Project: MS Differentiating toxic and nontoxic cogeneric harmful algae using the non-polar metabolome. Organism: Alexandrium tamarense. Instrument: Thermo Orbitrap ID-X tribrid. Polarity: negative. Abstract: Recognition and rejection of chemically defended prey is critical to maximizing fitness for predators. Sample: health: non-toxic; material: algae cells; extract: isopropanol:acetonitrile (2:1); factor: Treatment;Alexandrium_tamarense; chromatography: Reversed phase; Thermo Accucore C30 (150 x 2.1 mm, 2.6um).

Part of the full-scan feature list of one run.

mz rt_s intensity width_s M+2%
1054.807 424 2.7e5 4 33
1231.840 424 2.3e5 3 46
1839.462 424 1.6e5 4 -
1840.464 425 3.1e5 3 -
1148.810 425 2.0e5 3 25
831.636 425 6.3e5 4 17
958.751 426 3.3e5 3 20
1034.789 427 6.0e5 4 23
1596.119 427 2.4e5 3 60
713.575 427 5.4e5 3 -
712.578 427 1.0e5 3 -
933.756 428 3.2e5 3 18
609.594 428 2.6e5 4 -
933.683 428 1.3e5 3 -
479.091 428 1.2e5 22 -
1913.479 429 1.5e5 3 -
1103.846 429 1.2e5 4 32
1037.780 429 1.4e5 3 -
1060.768 430 2.3e5 4 29
1117.863 433 1.4e5 3 -
1068.822 433 1.4e5 7 -
158.975 433 3.6e5 4 -
922.402 433 3.5e5 3 14
1457.944 433 2.0e5 3 53
405.071 433 1.3e5 12 -
732.446 434 2.4e5 3 -
1988.500 434 1.8e5 3 -
170.833 434 1.1e5 2 -
958.751 434 2.5e5 3 23
1431.928 434 1.2e5 4 -
1066.807 436 1.0e5 3 -
1433.944 438 3.0e5 4 53
1082.838 438 1.3e5 4 -
696.651 438 1.1e5 3 -
1080.823 440 1.4e5 4 -
776.434 440 1.1e5 3 -
1062.820 441 3.4e5 3 24
1371.055 441 2.2e5 4 48
248.961 442 4.4e5 19 -
597.017 442 1.0e5 9 -
384.935 443 1.2e5 6 -
316.948 443 1.9e5 8 -
593.082 443 1.3e5 21 -
1435.959 444 2.9e5 4 42
180.973 444 1.3e5 12 -
1407.961 444 1.8e5 3 44
1485.976 446 1.2e5 4 58
231.932 447 1.7e5 4 -
1569.980 447 2.3e5 7 52
773.495 448 1.1e5 6 -
1411.959 449 4.4e5 4 52
1588.085 449 9.8e4 4 80
1453.931 450 6.0e5 4 51
1521.919 450 9.8e4 4 -
1488.053 452 1.2e5 4 -
1514.070 454 1.4e5 4 41
1592.993 455 1.1e5 5 91
1385.977 457 1.4e5 4 40
283.001 460 1.0e5 6 -
1616.116 462 2.5e5 3 48
1695.041 462 4.7e5 4 85
1207.754 462 1.7e5 4 45
1413.975 463 3.4e5 3 44
945.720 464 1.3e5 4 -
995.735 465 2.4e5 4 28
257.052 466 1.4e5 6 -
1516.086 467 1.4e5 5 46
1448.004 467 1.2e5 4 54
1313.943 467 9.9e4 6 -
1542.101 468 2.1e5 4 60
1479.149 468 1.3e5 5 54
1621.023 468 5.8e5 5 74
1595.008 468 3.0e5 5 66
1598.015 469 1.3e5 4 -
384.935 471 1.8e5 5 -
452.923 471 1.4e5 4 -
158.975 471 1.3e5 7 -
1630.153 472 1.8e5 4 50
1703.075 473 2.3e5 4 92
257.052 474 1.6e5 7 -
895.704 475 1.1e5 4 -
921.720 475 9.9e4 3 -
469.030 476 1.4e5 154 -
747.609 477 2.9e5 4 -
1644.168 477 1.8e5 5 66
1516.055 479 1.3e5 4 54
1687.079 481 2.3e5 4 98
1235.785 482 1.4e5 5 51
1456.029 483 1.2e5 6 59
384.935 487 2.8e5 15 -
1470.045 489 1.0e5 6 -
844.595 490 1.7e5 4 -
1582.084 492 1.6e5 4 88
1556.068 492 1.1e5 4 56
158.975 492 1.5e5 17 -
452.923 493 2.3e5 14 -
520.911 493 1.5e5 3 -
345.104 496 4.1e5 8 -
257.052 496 2.4e5 6 -
479.091 496 2.2e5 7 -
359.065 496 9.8e4 6 -
180.973 496 3.4e5 8 -
174.956 496 1.2e5 92 -
949.751 496 1.2e5 4 -
419.032 496 1.2e5 117 -
437.043 496 1.1e5 7 -
337.029 496 1.1e5 12 -
923.735 497 1.2e5 4 -
405.071 498 1.9e5 8 -
192.989 499 1.4e5 101 -
308.998 500 1.6e5 151 -
601.029 500 1.3e5 153 -
351.008 501 9.9e4 9 -
437.023 501 1.6e5 150 -
442.894 503 1.5e5 7 -
588.897 503 2.0e5 6 -
440.998 503 1.1e5 108 -
520.911 504 2.8e5 7 -
226.995 504 1.0e5 52 -
510.883 505 1.3e5 6 -
300.992 505 1.2e5 126 -
435.007 505 9.9e4 127 -
341.004 506 1.9e5 143 -
355.019 506 1.8e5 133 -
374.906 506 1.0e5 8 -
218.989 506 1.0e5 2 -
408.992 506 9.9e4 83 -
368.999 509 1.0e5 9 -
1610.115 510 2.0e5 4 70
505.011 510 1.5e5 149 -
943.761 510 5.9e5 4 24
565.047 512 1.0e5 25 -
549.018 512 9.9e4 113 -
383.014 515 1.0e5 33 -
1624.131 516 3.0e5 5 87
1598.115 516 1.0e5 5 75
1627.137 517 1.4e5 5 -
417.017 517 9.8e4 138 -
351.008 518 9.9e4 6 -
501.036 520 1.2e5 20 -
587.013 521 1.0e5 98 -
844.595 522 1.9e5 4 -
465.018 522 1.1e5 111 -
273.017 522 1.0e5 82 -
259.002 523 1.4e5 92 -
218.989 523 1.2e5 29 -
455.014 523 1.6e5 144 -
387.026 524 1.3e5 154 -
433.012 525 1.0e5 102 -
633.036 525 9.9e4 133 -
656.885 526 1.1e5 9 -
452.923 528 5.8e5 19 -
520.911 528 3.4e5 18 -
588.897 530 2.4e5 10 -
442.894 530 2.3e5 10 -
374.906 530 1.5e5 19 -
510.882 530 1.5e5 11 -
578.868 530 1.5e5 9 -
384.935 530 5.0e5 50 -
306.919 530 1.7e5 21 -
368.999 530 1.0e5 9 -
238.932 531 1.3e5 50 -
376.985 532 1.0e5 91 -
358.994 532 1.6e5 160 -
351.008 534 1.0e5 11 -
226.995 534 9.8e4 43 -
316.948 536 5.3e5 62 -
291.008 537 1.7e5 143 -
844.595 539 6.4e5 3 -
588.897 540 3.2e5 20 -
510.882 540 2.1e5 21 -
520.911 541 3.6e5 23 -
442.894 541 2.1e5 27 -
578.868 541 1.7e5 20 -
158.975 542 2.0e5 30 -
646.856 542 1.2e5 19 -
724.873 542 1.1e5 18 -
656.885 542 1.8e5 18 -
373.010 545 2.2e5 110 -
547.022 545 1.1e5 108 -
451.039 546 1.1e5 101 -
276.992 546 1.1e5 104 -
619.020 546 1.1e5 144 -
268.986 546 1.1e5 81 -
250.995 547 1.3e5 65 -
332.998 547 1.2e5 156 -
218.989 548 1.0e5 16 -
844.595 548 1.0e5 6 -
254.987 552 1.1e5 118 -
537.018 558 1.2e5 145 -
533.043 560 1.0e5 117 -
351.008 563 1.0e5 6 -
423.007 565 1.5e5 160 -
449.023 566 1.1e5 119 -
583.038 566 1.2e5 90 -
579.027 567 9.8e4 119 -
483.009 568 1.1e5 39 -
323.013 568 1.7e5 130 -
569.022 570 1.3e5 92 -
593.082 580 1.8e5 73 -
487.020 581 1.7e5 156 -
218.989 582 1.2e5 72 -
519.027 582 1.3e5 163 -
551.037 585 1.1e5 28 -
226.995 595 1.0e5 15 -
629.043 607 1.1e5 19 -
636.827 636 1.8e5 94 -
500.853 637 1.4e5 98 -
238.932 642 1.2e5 110 -
570.837 642 1.2e5 97 -
609.098 647 1.1e5 109 -
645.056 650 1.0e5 47 -
657.075 655 9.9e4 88 -
716.841 656 1.2e5 56 -
611.095 656 9.9e4 82 -
659.071 660 1.2e5 117 -
638.824 660 1.1e5 92 -
625.110 662 1.1e5 99 -
568.839 667 1.7e5 98 -
623.113 669 9.9e4 64 -
512.879 670 1.4e5 86 -
643.059 670 9.9e4 113 -
772.802 672 2.1e5 82 -
432.865 672 1.2e5 21 -
704.815 676 1.9e5 88 -
595.082 677 1.0e5 25 -
840.790 682 1.3e5 87 -
374.906 683 2.4e5 98 -
646.856 685 3.6e5 94 -
444.891 685 1.2e5 96 -
442.894 687 3.5e5 106 -
774.799 687 1.2e5 18 -
578.868 688 4.3e5 96 -
510.882 688 3.7e5 98 -
306.919 688 1.9e5 108 -
706.812 692 1.2e5 83 -
580.865 695 1.7e5 87 -
908.777 696 1.1e5 61 -
218.989 696 1.1e5 73 -
648.853 697 1.3e5 83 -
714.844 701 3.8e5 87 -
782.831 701 3.4e5 77 -
918.806 701 2.2e5 11 -
976.765 701 9.8e4 45 -
850.819 702 2.7e5 60 -
685.864 702 1.5e5 3 -
986.794 702 1.5e5 11 -
719.858 702 1.3e5 6 -
1054.782 702 1.1e5 6 -
753.852 703 1.0e5 8 -
1132.798 703 2.4e5 6 -
1200.786 703 1.4e5 7 -
787.846 703 1.4e5 6 -
821.840 703 1.1e5 8 -
855.833 703 1.1e5 6 -
889.827 703 1.0e5 4 -
852.816 703 1.0e5 14 -
928.835 704 6.0e5 7 -
465.018 704 1.5e5 5 -
808.834 704 1.1e5 8 -
1166.791 704 1.1e5 5 -
358.994 704 1.1e5 10 -
233.005 704 9.8e4 8 -
953.529 705 5.8e5 2 -
813.480 705 3.5e5 3 -
355.019 705 1.9e5 7 -
405.017 705 1.6e5 8 -
487.020 705 1.6e5 8 -
455.014 705 1.6e5 9 -
469.030 705 1.4e5 8 -
387.026 705 1.4e5 7 -
583.038 705 1.1e5 6 -
533.043 705 1.1e5 6 -
173.435 705 1.0e5 8 -
242.987 705 1.0e5 9 -
440.998 705 9.8e4 9 -
996.823 705 5.2e5 6 -
1064.810 705 2.7e5 7 -
690.879 705 2.3e5 7 -
826.854 705 2.0e5 6 -
308.998 705 1.6e5 9 -
345.104 705 1.3e5 6 -
519.027 705 1.2e5 7 -
1865.944 705 1.2e5 4 -
1336.759 705 1.1e5 4 -
337.029 705 1.1e5 12 -
672.859 705 1.1e5 8 -
923.821 705 1.0e5 4 -
194.989 705 1.0e5 9 -
975.533 706 2.3e5 3 -
758.866 706 2.2e5 7 -
894.841 706 1.8e5 6 -
725.876 706 1.8e5 7 -
323.013 706 1.6e5 7 -
204.989 706 1.4e5 8 -
861.851 706 1.4e5 7 -
962.829 706 1.3e5 8 -
1030.816 706 1.3e5 6 -
419.032 706 1.2e5 7 -
276.992 706 1.1e5 10 -
429.267 706 1.1e5 2 -
273.017 706 1.1e5 8 -
401.005 706 1.0e5 8 -
299.099 706 2.4e5 7 -
259.002 706 1.6e5 9 -
192.989 706 1.5e5 11 -
437.023 706 1.4e5 5 -
241.011 706 1.1e5 8 -
218.989 706 1.1e5 6 -
351.008 706 1.1e5 7 -
604.871 706 1.1e5 6 -
451.039 706 1.0e5 6 -
433.012 706 1.0e5 6 -
483.009 706 9.8e4 6 -
180.973 707 2.9e5 8 -
291.008 707 1.5e5 14 -
226.995 707 1.2e5 9 -
594.854 710 1.4e5 3 -
526.868 710 1.1e5 4 -
730.829 710 1.0e5 3 -
662.841 710 1.3e5 4 -
458.880 710 1.1e5 5 -
254.917 710 1.0e5 6 -
390.892 711 1.0e5 4 -
844.595 712 2.7e5 3 -
765.483 712 1.4e5 2 -
975.533 712 1.3e5 3 -
813.480 712 1.2e5 3 -
534.366 716 2.0e5 2 -
813.480 716 1.4e5 2 -
811.464 716 1.1e5 2 -
976.536 716 1.0e5 2 -
534.366 719 2.2e5 2 -
